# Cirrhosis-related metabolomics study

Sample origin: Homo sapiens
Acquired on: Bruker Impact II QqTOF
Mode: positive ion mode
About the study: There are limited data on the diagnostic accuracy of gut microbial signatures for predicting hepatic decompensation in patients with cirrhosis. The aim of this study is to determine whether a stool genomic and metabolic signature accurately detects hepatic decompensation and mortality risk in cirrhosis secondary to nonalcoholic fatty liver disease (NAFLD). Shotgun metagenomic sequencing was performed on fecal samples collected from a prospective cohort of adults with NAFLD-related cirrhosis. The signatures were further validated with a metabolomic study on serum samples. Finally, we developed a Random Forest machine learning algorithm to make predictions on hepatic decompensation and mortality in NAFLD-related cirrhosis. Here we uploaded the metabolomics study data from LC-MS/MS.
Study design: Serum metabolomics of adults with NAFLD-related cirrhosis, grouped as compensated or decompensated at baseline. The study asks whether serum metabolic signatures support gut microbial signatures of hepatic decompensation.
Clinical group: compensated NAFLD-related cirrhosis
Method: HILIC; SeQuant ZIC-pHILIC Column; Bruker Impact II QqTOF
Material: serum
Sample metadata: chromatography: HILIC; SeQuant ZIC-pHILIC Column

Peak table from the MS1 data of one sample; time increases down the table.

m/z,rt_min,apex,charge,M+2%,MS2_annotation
244.191,2.75,9.0e3,-,-,C13H26NO3+
305.196,2.75,5.1e3,-,-,
269.176,2.75,3.8e3,-,-,C15H25O4+
204.121,2.80,3.1e4,1,-,C9H18NO4+
287.186,2.80,1.0e4,-,-,
315.135,2.80,2.6e3,-,-,
187.094,2.86,1.7e5,1,1,C9H15O4+
169.084,2.86,5.7e4,1,-,C9H13O3+
239.148,2.86,5.6e4,1,-,
123.079,2.86,2.4e4,1,-,
151.073,2.86,2.2e4,1,-,
256.175,2.86,1.2e4,-,-,C10H22O6 [M+NH4]+
183.099,2.86,6.8e3,-,-,
205.105,2.86,5.7e3,-,-,C9H17O5+
141.089,2.86,5.0e3,-,-,
95.086,2.86,3.2e3,-,-,
273.170,2.91,1.2e5,1,-,C14H25O5+
291.181,2.91,4.7e4,1,-,C14H27O6+
255.159,2.91,3.1e4,-,-,C14H23O4+
490.286,2.91,2.0e4,1,6,
534.313,2.91,9.5e3,1,-,
308.208,2.91,9.0e3,-,-,
331.130,2.91,7.6e3,1,-,
271.154,2.91,5.5e3,-,-,
598.378,2.91,4.5e3,-,-,
578.338,2.91,3.7e3,-,-,
289.165,2.91,3.0e3,-,-,
195.121,2.96,1.6e5,1,1,
446.260,2.96,2.6e4,1,10,
378.113,2.96,1.5e4,1,7,
165.110,2.96,9.6e3,-,-,
133.084,2.96,7.8e3,-,-,
212.148,2.96,7.0e3,-,-,
89.060,2.96,6.3e3,-,-,
177.110,2.96,2.8e3,-,-,
402.234,3.01,3.9e4,1,6,
241.143,3.01,5.4e3,-,-,
184.132,3.01,4.4e3,-,-,C10H18NO2+
358.208,3.06,2.0e4,1,-,
259.154,3.06,1.9e4,1,-,C13H23O5+
173.079,3.06,1.7e4,1,-,
114.091,3.06,1.5e4,-,-,
277.165,3.06,5.5e3,-,-,C13H25O6+
155.068,3.06,5.4e3,-,-,
202.142,3.06,4.3e3,-,-,C10H20NO3+
137.058,3.06,2.7e3,-,-,
198.148,3.11,2.8e3,-,-,
271.242,3.16,7.0e3,1,-,
500.322,3.16,5.8e3,1,-,C26H46NO8+
159.063,3.16,3.3e3,-,-,
465.286,3.16,3.3e3,-,-,
128.106,3.16,3.1e3,-,-,
227.127,3.21,2.9e4,1,-,
245.138,3.21,2.6e4,1,-,
263.149,3.21,7.7e3,1,-,C12H23O6+
192.104,3.21,3.9e3,-,-,
151.094,3.40,5.7e4,1,-,
89.060,3.40,7.0e3,-,-,
168.121,3.40,6.4e3,-,-,
517.331,3.40,2.6e3,1,-,
185.126,3.45,1.0e5,1,-,
126.090,3.45,9.2e3,-,-,C7H12NO+
125.106,3.45,3.8e3,-,-,
333.146,3.50,3.0e3,-,-,
187.141,3.50,2.6e3,-,-,
100.076,3.55,4.5e4,1,-,
178.088,3.55,8.7e3,-,-,
114.091,3.55,7.3e3,-,-,
114.066,3.59,4.4e3,-,-,
170.115,3.64,3.9e3,-,-,C9H16NO2+
171.100,3.69,3.1e3,-,-,
271.166,3.79,6.0e3,1,-,C13H23N2O4+
125.070,3.79,3.2e3,-,-,C6H9N2O+
231.122,3.89,6.0e3,-,-,
213.111,3.94,6.2e3,1,-,
665.247,3.94,3.5e3,1,-,
129.064,3.94,2.7e3,-,-,
100.076,3.99,1.0e4,-,-,
164.072,3.99,9.5e3,-,-,
584.263,4.04,6.1e3,-,-,
118.086,4.04,2.8e3,-,-,
181.070,4.09,6.9e3,-,-,
217.106,4.09,5.7e3,-,-,
199.095,4.09,5.6e3,-,-,
328.144,4.14,1.5e4,1,7,C12H26NO7S+
526.265,4.14,9.8e3,1,-,C26H40NO10+
113.132,4.14,2.6e3,-,-,
534.313,4.19,5.1e3,1,-,
134.058,4.24,2.4e4,1,-,
490.286,4.24,1.2e4,1,-,
151.085,4.24,5.3e3,-,-,
446.260,4.29,2.1e4,1,6,
155.079,4.29,1.9e4,1,-,
450.322,4.29,1.5e4,1,7,C26H44NO5+
467.349,4.29,5.2e3,1,-,C26H47N2O5+
899.633,4.29,4.2e3,1,30,
432.312,4.29,3.7e3,1,-,
128.069,4.33,9.9e3,-,-,
109.076,4.33,2.9e3,-,-,
402.234,4.39,4.9e4,1,4,
